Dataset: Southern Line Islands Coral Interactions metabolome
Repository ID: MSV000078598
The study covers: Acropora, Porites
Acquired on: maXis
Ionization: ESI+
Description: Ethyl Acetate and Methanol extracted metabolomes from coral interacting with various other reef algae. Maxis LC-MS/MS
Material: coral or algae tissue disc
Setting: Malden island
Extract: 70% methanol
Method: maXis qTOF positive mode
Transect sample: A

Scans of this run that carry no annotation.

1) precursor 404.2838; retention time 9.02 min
m/z 315.2138/999|402.3683/834|292.8716/615|306.1781/582|141.1160/549|235.1693/538|331.2178/527|178.1578/505|213.1443/505|117.0878/472|193.1553/472|219.2050/472|231.1665/472|345.3254/472|342.3175/461|402.3221/461|119.1037/450|131.0247/450|167.0043/450|171.1427/450|177.0410/450|361.3303/450|375.3879/450|341.2980/428|358.4077/428|133.1178/417|198.0071/417|215.9110/417

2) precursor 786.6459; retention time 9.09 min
m/z 559.4733/999|307.1994/851|417.3671/851|333.2907/823|784.7646/797|137.1250/770|251.2275/675|479.4185/675|771.0911/675|309.1772/661|275.2415/648|395.2186/635|387.2815/621|658.5914/607|117.0856/594|254.2082/594|784.4022/594|311.2139/580|410.1685/580|217.1646/567|331.2669/567|362.9742/567|129.0975/554|278.2580/554|303.3149/554|477.4376/554|184.1100/540|389.3654/540

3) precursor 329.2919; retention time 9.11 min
m/z 292.8443/999|123.1364/864|125.1212/864|121.1237/807|158.1403/768|225.0699/768|277.1866/749|103.0878/730|184.1370/711|316.3546/711|107.1013/692|205.1167/653|242.1802/634|256.1987/615|327.3886/615|119.1124/596|273.1913/596|249.1496/538|141.0711/461|122.1357/307|250.2851/288|162.0641/211|294.7104/211|327.2697/211|187.1691/115

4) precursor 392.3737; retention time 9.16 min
m/z 390.3102/999|149.0424/734|389.3029/681|121.0493/495|181.1190/486|95.1023/442|123.0569/424|262.8134/424|277.1867/424|195.1272/416|109.1170/407|237.1146/407|167.1329/398|116.0712/389|282.1462/380|222.2212/371|150.0441/362|261.1832/362|178.1392/354|223.1242/354|335.2213/354|140.0210/345|151.1678/345|233.1529/345|337.1738/336|122.0763/327|279.2317/327|291.1946/327

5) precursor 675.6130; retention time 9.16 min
m/z 516.5560/999|534.5703/600|535.5767/581|262.2919/394|517.5535/296|226.9910/214|673.6111/214|614.5307/193|673.6702/180|109.1316/156|672.6568/156|673.4778/156|154.0570/153|335.2468/145|179.1048/143|672.5885/143|278.9823/140|319.2892/137|572.0572/137|153.1565/135|280.3037/135|535.3745/135|265.1419/132|525.3633/132|366.2047/130|417.3225/130|417.4160/127|534.6287/127

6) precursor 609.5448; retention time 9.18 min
m/z 333.2883/999|609.5450/918|607.3886/825|135.1341/472|177.1904/467|121.1201/445|161.1583/445|231.2393/418|349.3280/418|259.2442/391|547.3468/386|216.2123/369|189.2115/364|548.3602/364|591.5381/348|607.6127/348|243.2429/315|197.1649/310|607.4694/310|217.1617/304|316.2625/299|199.1761/293|147.1386/288|163.1377/288|123.0989/282|256.2433/282|525.4500/282|535.5081/282

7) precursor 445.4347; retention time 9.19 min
m/z 445.4312/999|158.9874/478|443.3626/466|443.4226/351|193.1094/315|163.1835/309|211.1353/309|147.1061/291|209.1069/272|345.2885/272|127.1442/266|153.0728/266|133.1224/260|293.0726/260|383.3037/254|392.4102/254|149.1531/248|175.0577/242|260.2833/242|332.2033/242|361.3833/242|443.2959/242|231.0848/236|260.0233/236|354.1436/236|391.2754/236|136.0689/230|308.2050/230

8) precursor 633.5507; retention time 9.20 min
m/z 173.1563/999|633.5475/794|226.9838/645|359.3170/622|129.0751/588|267.2494/588|187.1772/582|331.2776/565|91.0669/497|133.1193/497|121.1193/445|631.5594/440|285.2631/434|631.4340/422|495.3785/400|257.2249/394|541.4953/377|158.9857/365|157.1232/360|211.1787/354|193.1940/342|340.1078/342|353.2676/342|161.1835/337|337.2981/337|213.1978/331|252.2191/331|181.1443/325

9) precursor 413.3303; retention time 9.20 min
m/z 109.1176/999|341.2238/743|177.1456/666|223.0706/666|194.9909/640|226.2330/640|313.3878/640|123.0957/615|137.0784/615|125.1145/577|154.9625/577|385.2863/577|234.1966/551|245.0384/551|353.2900/551|205.1481/538|225.1177/525|141.0664/512|183.1713/512|193.2217/512|411.3888/500|301.1798/474|310.3016/474|331.2499/474|135.1371/423|314.2058/410|121.0755/397|189.0473/397

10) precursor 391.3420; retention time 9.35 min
m/z 389.3147/999|149.0437/147|209.1185/147|345.2996/147|111.0215/141|137.1157/139|261.2283/139|127.1285/133|164.1766/133|249.2219/133|205.1481/130|325.2313/127|335.2258/127|391.3435/124|158.9021/121|331.2318/121|389.2516/121|205.1139/118|220.1461/118|333.2890/118|134.0518/115|149.1531/115|165.0781/115|335.1994/115|343.1982/115|332.2360/112|259.1894/109|333.3253/106

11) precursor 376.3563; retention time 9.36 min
m/z 374.4399/999|191.1797/859|207.1904/844|296.2399/746|189.1759/718|317.2204/689|97.0808/676|198.1836/633|265.1763/633|318.2550/633|207.1658/605|359.2938/605|247.2117/577|263.2032/577|313.2363/577|373.3276/577|319.1683/563|358.2570/563|138.0917/549|181.0440/549|231.2058/535|277.2231/535|362.2579/535|230.9880/492|234.2118/492|289.2889/478|374.1819/478|274.1956/464

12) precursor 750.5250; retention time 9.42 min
m/z 709.4874/999|710.4943/562|711.4902/555|712.4971/209|748.6693/130|413.3295/115|352.9527/93|748.5893/90|184.0978/88|522.4419/88|295.0004/85|549.2931/85|450.4975/83|309.2851/81|422.9478/81|290.3049/80|711.4282/78|391.4125/76|415.4062/76|226.9844/73|438.3500/73|610.9525/73|657.9569/73|643.5268/71|158.9871/70|263.1633/70|330.3261/70|746.5213/70
